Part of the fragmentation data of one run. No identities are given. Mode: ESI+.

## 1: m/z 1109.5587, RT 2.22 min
86.0966(10)
126.0552(5)
183.1496(5)
195.1127(4)
199.1078(4)
211.1443(5)
217.1187(40)
229.1549(14)
296.1602(9)
314.1707(100)
391.2339(5)
419.2293(6)
427.2553(11)
617.3299(10)
635.3420(6)

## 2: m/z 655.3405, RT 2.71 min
86.0965(7)
110.0718(1)
120.0811(1)
169.1330(3)
183.1490(2)
215.1396(4)
229.1186(3)
235.1045(1)
244.1299(2)
245.1314(1)
316.1633(1)
326.2062(1)
328.1829(1)
334.1748(3)
362.1690(5)
459.2202(13)
556.2744(33)
655.3435(100)

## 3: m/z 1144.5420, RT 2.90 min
159.0508(13)
212.0779(3)
269.1263(3)
369.1877(36)
466.2037(5)
484.2118(6)
501.2474(5)
523.2615(14)
624.4266(4)
655.3211(5)
676.6888(4)
802.3387(5)
865.4454(7)
1007.5394(7)
1029.5005(5)
1144.5432(100)

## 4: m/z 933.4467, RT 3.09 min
183.1503(2)
230.1190(2)
273.1176(11)
427.1924(15)
501.2502(3)
570.4343(2)
655.3220(10)
871.4579(2)
933.4470(100)

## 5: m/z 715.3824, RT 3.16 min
86.0967(7)
102.1167(1)
176.0660(3)
256.1008(3)
274.8983(2)
336.1688(2)
454.2390(8)
534.3051(25)
715.3757(100)

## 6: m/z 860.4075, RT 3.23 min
181.0972(5)
183.0765(11)
183.1491(4)
197.1280(4)
199.1079(10)
201.0871(4)
209.0921(33)
227.1040(8)
229.1550(100)
247.1547(5)
264.1340(14)
282.1468(5)
292.1285(11)
310.1390(4)
360.1969(12)
439.1817(9)
457.1940(13)
483.2074(17)

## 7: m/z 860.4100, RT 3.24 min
134.0713(6)
181.0965(5)
183.0772(4)
183.1484(6)
199.1076(5)
209.0926(27)
227.1027(8)
229.1547(100)
264.1335(19)
282.1451(7)
292.1283(10)
310.1410(6)
336.1567(7)
360.1956(21)
439.1846(6)
457.1907(17)
483.2075(18)
678.7440(5)

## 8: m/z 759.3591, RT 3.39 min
148.0602(7)
180.9282(6)
181.0970(19)
229.0997(6)
229.1553(100)
257.1145(6)
293.1589(6)
302.1852(5)
307.2101(5)
360.1956(7)
397.1331(5)
400.6776(5)
411.1863(7)
455.2154(43)
710.9985(5)

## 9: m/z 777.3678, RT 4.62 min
80.1091(3)
98.9843(19)
109.0282(4)
127.0390(27)
139.1122(3)
155.0107(6)
173.0205(6)
183.0054(5)
299.2582(100)
335.2986(4)
602.4634(4)

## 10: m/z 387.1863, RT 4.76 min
83.0494(4)
105.0701(100)
175.0156(34)
275.0683(4)
331.1306(54)

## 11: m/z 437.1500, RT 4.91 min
88.5940(4)
92.2174(4)
153.5478(4)
210.1861(21)
251.3694(5)
276.5457(4)
437.1516(100)

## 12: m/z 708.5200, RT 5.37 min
124.9376(3)
167.9800(11)
327.0792(11)
341.2697(11)
383.1411(20)
401.2062(10)
439.2040(53)
495.2668(100)
551.3293(67)
607.3928(72)
663.4552(59)

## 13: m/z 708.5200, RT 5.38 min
124.9380(3)
167.9805(7)
327.0787(9)
341.2697(9)
383.1416(24)
401.2076(6)
439.2043(49)
466.2312(3)
495.1935(3)
495.2666(100)
551.3290(45)
607.3934(47)
663.4547(37)

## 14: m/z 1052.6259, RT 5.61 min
86.0966(10)
147.9591(5)
250.2019(7)
286.1150(7)
289.1488(11)
302.1802(6)
331.0556(8)
334.1774(7)
365.2551(9)
369.1398(14)
453.2444(9)
498.2735(7)
547.9036(7)
670.4493(10)
1026.2926(7)
1034.6156(9)
1052.6252(100)

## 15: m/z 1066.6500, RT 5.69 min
102.8726(5)
251.9733(6)
286.1156(9)
289.1505(8)
365.2523(15)
369.1403(15)
467.5081(6)
584.5377(10)
724.4598(15)
1048.6256(9)
1066.6417(100)

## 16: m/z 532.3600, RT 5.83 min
98.1375(4)
259.9030(5)
263.0465(18)
319.1093(51)
375.1727(100)
431.2357(44)
442.0836(5)
487.2990(23)
532.3550(28)

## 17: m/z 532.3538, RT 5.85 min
131.0543(7)
150.0869(6)
179.2228(7)
263.0463(10)
319.1097(40)
375.1734(100)
431.2365(70)
487.2971(39)
532.3541(36)

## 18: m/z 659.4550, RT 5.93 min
139.1236(2)
223.1449(10)
269.1501(20)
274.1440(4)
293.1602(3)
331.2002(3)
333.1443(2)
335.1991(3)
353.2090(12)
357.2526(2)
381.2754(4)
443.3269(8)
465.3300(13)
487.3202(6)
547.3380(3)
577.4609(15)
599.4407(46)
659.4570(100)

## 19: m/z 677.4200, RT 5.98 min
191.0707(2)
193.0863(1)
209.0816(2)
215.0711(2)
219.0658(4)
233.0810(9)
237.0758(7)
251.0917(2)
255.0866(5)
261.0767(4)
279.0868(10)
293.1730(3)
297.0966(8)
353.1605(3)
505.2788(3)
565.3020(3)
617.4002(12)
677.4248(100)

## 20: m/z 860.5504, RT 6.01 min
138.1841(6)
227.2311(5)
258.9403(6)
268.1689(11)
274.0378(6)
281.9187(6)
296.1656(10)
314.1740(7)
332.1852(7)
342.1707(6)
378.1873(14)
561.2418(7)
800.5305(12)
860.5488(100)

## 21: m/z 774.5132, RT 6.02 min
242.1542(15)
243.1387(5)
260.1642(12)
261.1485(4)
270.1489(13)
288.1587(16)
298.1433(3)
306.1695(7)
316.1542(6)
334.1653(11)
352.1747(7)
430.2201(5)
542.3478(7)
602.3680(7)
654.4722(5)
658.4320(4)
714.4929(16)
774.5134(100)

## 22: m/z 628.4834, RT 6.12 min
105.0703(5)
151.0751(3)
161.0596(6)
179.0706(11)
192.0649(3)
197.0821(3)
207.0658(14)
225.0762(100)
276.1587(6)
281.1392(20)
299.1477(24)
304.1540(11)
322.1648(50)
411.2760(4)
434.2923(7)
457.6631(3)

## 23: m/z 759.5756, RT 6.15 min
105.8584(1)
195.0032(2)
207.9527(1)
288.7204(1)
423.1992(2)
528.8831(1)
535.3236(11)
647.4498(15)
692.7299(1)
759.5761(100)

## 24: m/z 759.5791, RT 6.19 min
91.9316(3)
195.0026(13)
223.7401(3)
457.0201(4)
535.3246(5)
647.4448(22)
759.5778(100)

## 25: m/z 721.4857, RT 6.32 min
93.0195(4)
129.1665(4)
193.0845(7)
221.0808(40)
223.0945(5)
249.0767(35)
267.0856(19)
285.0983(7)
368.1586(4)
543.5372(5)
600.6046(5)
721.4868(100)

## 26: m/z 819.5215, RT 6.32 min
213.0915(19)
215.1075(4)
231.1026(18)
241.0863(20)
243.1021(3)
259.0961(31)
277.1071(21)
287.0910(20)
305.1003(25)
323.1139(27)
421.7589(3)
462.8534(3)
616.0293(3)
759.5043(15)
819.5219(100)

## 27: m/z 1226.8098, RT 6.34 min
163.0396(5)
203.1069(16)
219.1020(10)
219.1746(9)
259.1693(100)

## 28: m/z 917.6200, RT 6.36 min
259.0961(11)
269.0803(6)
305.1017(21)
333.0965(22)
351.1089(11)
360.1805(5)
715.1942(5)
811.1430(5)
857.6049(17)
874.8586(5)
917.6272(100)

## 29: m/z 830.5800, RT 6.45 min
133.0656(2)
214.1602(2)
242.1543(10)
260.1655(10)
270.1493(10)
288.1585(13)
306.1706(7)
316.1544(2)
334.1653(12)
352.1775(5)
384.8719(2)
486.2851(5)
546.3035(2)
598.4102(2)
658.4315(8)
710.5342(2)
770.5585(15)
830.5761(100)

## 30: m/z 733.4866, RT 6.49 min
175.0763(3)
187.0752(11)
195.0031(22)
205.0859(11)
207.1027(5)
215.0718(6)
233.0806(19)
237.0762(18)
251.0913(11)
261.0758(10)
279.0858(56)
289.1433(5)
297.0973(20)
353.1606(4)
561.3417(4)
644.6187(3)
673.4647(6)
733.4871(100)

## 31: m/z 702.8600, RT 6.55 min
90.9766(38)
158.9641(52)
226.9518(100)
362.9254(24)
430.9200(5)

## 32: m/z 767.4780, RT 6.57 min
176.9926(7)
198.9744(100)
216.9853(5)
308.1489(11)
767.4823(47)

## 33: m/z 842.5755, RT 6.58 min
254.1546(12)
255.1393(2)
272.1657(4)
273.1487(4)
282.1490(13)
300.1592(17)
318.1710(9)
328.1554(3)
346.1658(14)
364.1766(5)
386.1625(3)
395.6885(2)
498.2880(7)
610.4128(4)
670.4218(3)
727.0168(2)
782.5501(9)
842.5754(100)

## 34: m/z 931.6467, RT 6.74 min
150.0189(4)
176.2120(4)
199.0753(6)
213.0911(10)
214.9085(4)
215.1089(5)
231.1021(9)
241.0858(16)
259.0970(30)
277.1066(23)
287.0913(18)
305.1009(27)
323.1143(29)
340.6512(5)
438.9026(5)
871.6238(16)
902.9260(5)
931.6426(100)

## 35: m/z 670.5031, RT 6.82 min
316.1149(3)
334.1249(4)
428.2410(3)
446.2521(13)
558.3776(23)
670.5027(100)

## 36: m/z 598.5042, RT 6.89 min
109.0648(24)
137.0601(5)
155.0708(4)
181.0497(100)
199.0604(41)

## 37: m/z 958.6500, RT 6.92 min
93.0000(6)
114.9345(6)
241.3046(7)
255.2135(6)
296.1627(12)
314.1757(12)
324.1598(11)
342.1694(23)
360.7681(7)
370.1618(9)
437.4329(7)
538.1365(8)
612.2961(9)
624.4049(8)
730.8127(8)
758.9673(7)
817.0439(8)
958.6596(100)

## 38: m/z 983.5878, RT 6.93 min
121.9956(3)
263.9153(3)
281.9704(4)
283.9726(4)
304.0510(3)
377.6534(4)
645.3448(21)
673.3809(13)
915.6025(100)
915.9924(4)
917.6451(3)

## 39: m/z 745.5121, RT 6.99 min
95.0857(6)
109.1012(4)
176.9926(5)
195.0031(100)
551.5048(10)
573.4849(4)
633.4373(12)

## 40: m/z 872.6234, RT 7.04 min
175.8110(4)
242.1546(5)
244.1702(6)
270.1490(15)
288.1578(14)
298.1437(6)
316.1547(8)
316.1920(4)
362.1609(14)
588.3514(7)
700.4754(14)
812.5983(17)
872.6223(100)

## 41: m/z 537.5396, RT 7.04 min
281.2950(30)
282.2791(100)
299.3053(19)
537.5470(5)

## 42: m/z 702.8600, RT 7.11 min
90.9767(52)
158.9644(67)
226.9519(100)
294.9373(3)
362.9280(18)
430.9103(3)

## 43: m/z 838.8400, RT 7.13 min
90.9767(18)
158.9641(38)
226.9520(100)
362.9264(18)
430.9119(16)

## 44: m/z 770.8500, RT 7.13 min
90.9767(34)
158.9643(41)
226.9522(100)
278.1552(3)
362.9277(24)
430.9160(4)
530.9300(3)
606.1730(3)
729.4924(4)

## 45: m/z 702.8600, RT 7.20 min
90.9768(29)
158.9644(50)
226.9522(100)
362.9267(22)

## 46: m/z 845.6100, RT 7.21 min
161.0962(2)
187.0757(2)
189.0915(4)
205.0859(3)
207.1023(8)
217.0869(3)
233.0815(4)
235.0974(7)
261.0753(4)
279.0877(14)
297.0975(16)
561.3425(3)
592.1175(2)
673.4651(7)
733.4832(3)
763.3008(2)
785.5943(9)
845.6130(100)

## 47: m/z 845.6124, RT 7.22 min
161.0965(3)
187.0752(2)
189.0916(12)
205.0860(7)
207.1023(14)
212.2014(2)
217.0868(4)
233.0805(14)
235.0967(4)
251.0929(4)
261.0761(4)
279.0865(20)
297.0972(16)
561.3429(7)
673.4688(11)
733.4962(3)
785.5895(10)
845.6132(100)

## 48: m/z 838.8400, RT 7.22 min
90.9768(28)
158.9645(49)
226.9521(100)
362.9272(29)
430.9138(26)

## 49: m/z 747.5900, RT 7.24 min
195.0034(100)
196.0074(8)
303.8370(7)
360.8205(7)
523.3334(9)
635.4448(47)

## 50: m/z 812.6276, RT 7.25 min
200.9537(6)
207.1017(14)
233.0817(10)
235.0974(14)
279.0862(35)
297.0965(100)
353.1605(33)
446.6778(6)
448.8076(6)
532.3681(7)
560.0669(7)

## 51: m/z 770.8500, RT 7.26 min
90.9768(33)
158.9645(44)
226.9521(100)
362.9259(17)
430.9126(10)

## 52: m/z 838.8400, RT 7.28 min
90.9768(24)
158.9644(37)
226.9521(100)
294.9380(6)
362.9278(18)
430.9170(15)

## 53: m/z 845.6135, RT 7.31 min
143.0859(1)
161.0964(2)
187.0744(2)
189.0914(6)
205.0873(2)
207.1019(8)
215.0716(2)
217.0860(2)
233.0816(7)
235.0975(3)
251.0902(2)
261.0757(3)
279.0865(13)
297.0965(14)
561.3420(3)
673.4655(9)
785.5875(9)
845.6123(100)

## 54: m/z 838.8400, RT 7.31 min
90.9768(24)
158.9645(45)
226.9521(100)
294.9392(8)
362.9281(24)
430.9167(15)

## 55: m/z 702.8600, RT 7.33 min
90.9768(38)
158.9643(56)
226.9521(100)
294.9382(4)
362.9266(22)
430.9136(7)

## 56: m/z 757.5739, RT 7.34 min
195.0036(9)
260.7641(5)
299.0700(4)
327.3430(5)
431.2534(11)
515.3834(18)
549.0300(5)
757.5740(100)

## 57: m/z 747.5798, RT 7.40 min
158.0084(1)
195.0030(16)
196.0071(2)
210.9083(1)
523.3258(4)
630.6391(1)
635.4516(15)
733.3369(1)
747.5760(100)

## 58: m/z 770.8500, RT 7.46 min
90.9768(35)
158.9644(57)
226.9521(100)
362.9263(22)
430.9159(12)

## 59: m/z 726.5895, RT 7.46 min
153.0552(3)
161.0601(4)
163.0755(22)
181.0497(46)
181.0861(11)
207.0649(15)
209.0808(21)
235.0603(23)
253.0710(100)
271.0807(12)
309.1337(21)
327.1446(22)
447.3491(3)
645.4819(3)

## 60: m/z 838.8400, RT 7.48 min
90.9768(30)
158.9643(47)
226.9519(100)
362.9266(23)
430.9149(14)

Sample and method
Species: Bacillus subtilis
Mass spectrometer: Q Exactive
Preparation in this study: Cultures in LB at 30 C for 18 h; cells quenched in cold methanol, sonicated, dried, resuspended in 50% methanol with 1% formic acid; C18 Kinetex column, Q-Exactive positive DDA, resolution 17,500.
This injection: medium: LB; material: whole cells
Title: Bacilus subtilis fungus interaction II
